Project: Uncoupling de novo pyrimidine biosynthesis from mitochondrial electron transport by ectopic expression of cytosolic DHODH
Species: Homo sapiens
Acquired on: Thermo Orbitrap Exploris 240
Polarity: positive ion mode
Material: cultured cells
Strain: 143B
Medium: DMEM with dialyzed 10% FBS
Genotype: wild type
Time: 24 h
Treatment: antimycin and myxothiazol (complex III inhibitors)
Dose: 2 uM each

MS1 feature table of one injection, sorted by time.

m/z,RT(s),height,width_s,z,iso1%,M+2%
496.340,84,1.0e6,20,1,28,-
183.138,84,9.8e5,13,1,12,-
239.128,84,9.8e5,11,1,12,-
114.037,84,7.9e5,7,-,-,-
191.164,84,6.6e5,10,-,-,-
312.253,84,5.9e5,17,-,-,-
195.138,84,5.1e5,13,-,-,-
380.164,84,4.9e5,10,-,-,-
307.111,84,4.9e5,7,-,-,-
91.054,84,4.3e5,8,-,-,-
496.304,84,3.9e5,21,-,-,-
239.164,84,3.8e5,13,-,-,-
267.195,84,3.1e5,18,-,-,-
223.169,84,2.8e5,8,-,-,-
177.055,84,2.5e5,9,-,-,-
258.170,84,2.2e5,14,-,-,-
235.169,84,2.2e5,19,-,-,-
209.190,84,1.9e5,15,-,-,-
263.237,84,1.9e5,17,-,-,-
495.327,84,1.8e5,18,-,-,-
545.343,84,1.7e5,21,-,-,-
191.128,84,1.7e5,13,-,-,-
238.180,84,1.7e5,14,-,-,-
200.201,84,1.6e5,10,-,-,-
520.332,84,1.6e5,7,-,-,-
342.264,84,1.6e5,15,-,-,-
288.253,84,1.5e5,26,-,-,-
223.133,84,1.5e5,10,-,-,-
235.154,84,1.5e5,9,-,-,-
91.055,84,1.5e5,7,-,-,-
240.196,84,1.5e5,7,-,-,-
251.164,84,1.5e5,16,-,-,-
445.233,84,1.5e5,14,-,-,-
480.309,84,1.4e5,16,-,-,-
243.159,84,1.4e5,14,-,-,-
199.180,84,1.4e5,88,-,-,-
326.196,84,1.2e5,9,-,-,-
121.065,84,1.2e5,12,-,-,-
237.112,84,1.2e5,10,-,-,-
179.143,84,1.2e5,9,-,-,-
